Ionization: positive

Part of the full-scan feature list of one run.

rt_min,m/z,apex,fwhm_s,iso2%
7.39,114.971,1.6e1,11,-
7.39,111.518,1.2e1,5,-
7.40,111.982,2.4e1,6,-
7.40,184.984,1.1e1,6,-
7.41,143.963,1.5e1,6,-
7.42,110.016,2.6e1,4,-
7.42,159.960,1.5e1,10,-
7.43,100.509,2.1e1,7,-
7.43,139.992,1.6e1,4,-
7.46,154.993,2.5e1,8,-
7.46,115.966,1.7e1,7,-
7.47,112.017,4.3e1,32,-
7.47,110.019,2.5e1,8,-
7.47,145.932,1.8e1,6,-
7.48,171.994,1.8e1,7,-
7.48,102.094,1.4e1,9,-
7.52,128.952,5.7e1,10,-
7.52,165.130,5.6e1,3,-
7.52,147.118,3.6e1,4,-
7.52,158.005,2.1e1,7,-
7.52,283.066,2.0e1,4,-
7.52,111.519,1.3e1,6,-
7.53,324.093,1.2e1,4,-
7.53,130.005,1.2e1,8,-
7.53,241.884,1.2e1,4,-
7.53,147.964,8.1e0,3,-
7.55,159.965,1.2e1,3,-
7.56,169.980,2.1e1,8,-
7.56,100.511,1.9e1,4,-
7.57,143.958,1.3e1,2,-
7.58,115.965,2.1e1,7,-
7.58,407.173,1.1e1,3,-
7.58,736.374,1.0e1,4,-
7.59,683.477,4.6e1,3,-
7.59,348.275,4.2e1,3,-
7.59,1097.546,4.2e1,3,-
7.59,133.102,3.2e1,3,-
7.59,369.209,3.0e1,4,-
7.59,625.470,2.7e1,3,-
7.59,121.100,1.1e1,3,-
7.59,305.097,1.0e1,5,-
7.59,214.150,1.0e1,4,-
7.59,178.129,9.1e0,6,-
7.59,159.119,5.7e1,3,-
7.59,196.143,5.1e1,4,-
7.59,267.071,4.6e1,4,-
7.59,135.120,3.5e1,5,-
7.59,167.145,2.7e1,5,-
7.59,107.084,1.7e1,5,-
7.60,135.117,4.0e1,4,-
7.60,362.291,3.8e1,4,-
7.61,111.522,1.2e1,2,-
7.62,139.994,1.8e1,6,-
7.63,130.007,8.1e0,6,-
7.64,114.969,1.3e1,3,-
7.64,112.957,1.3e1,7,-
7.66,111.520,1.3e1,3,-
7.66,184.985,9.3e0,10,-
7.68,115.968,2.0e1,4,-
7.69,119.088,4.7e1,5,-
7.69,268.084,4.1e1,5,-
7.69,452.228,3.4e1,3,-
7.69,486.252,2.6e1,2,-
7.69,553.159,1.0e1,4,-
7.70,137.133,5.2e1,4,-
7.70,273.082,4.4e1,4,-
7.70,133.103,4.2e1,4,-
7.70,750.302,3.7e1,4,-
7.70,121.102,2.9e1,3,-
7.70,237.148,2.6e1,4,-
7.70,115.077,1.2e1,2,-
7.70,109.103,1.2e1,3,-
7.74,140.994,1.0e1,6,-
7.75,154.998,2.4e1,4,-
7.75,128.952,6.4e1,14,-
7.76,112.961,2.2e1,8,-
7.76,114.972,1.5e1,3,-
7.77,139.983,1.7e1,3,-
7.77,258.887,9.6e0,4,-
7.78,112.018,4.1e1,6,-
7.78,158.006,2.1e1,4,-
7.78,145.932,1.9e1,3,-
7.80,102.093,1.1e1,7,-
7.81,111.983,2.2e1,10,-
7.82,100.509,2.2e1,22,-
7.83,128.955,5.2e1,6,-
7.83,303.889,8.1e0,4,-
7.85,112.957,1.8e1,7,-
7.87,143.960,1.3e1,4,-
7.88,111.517,1.6e1,6,-
7.88,145.933,1.2e1,4,-
7.89,158.002,1.8e1,11,-
7.91,111.979,2.3e1,4,-
7.91,102.090,1.3e1,12,-
7.91,154.996,2.3e1,13,-
7.92,156.963,1.2e1,4,-
7.92,184.989,1.1e1,3,-
7.93,115.966,2.3e1,11,-
7.94,301.254,5.8e1,5,-
7.94,257.227,2.7e1,4,-
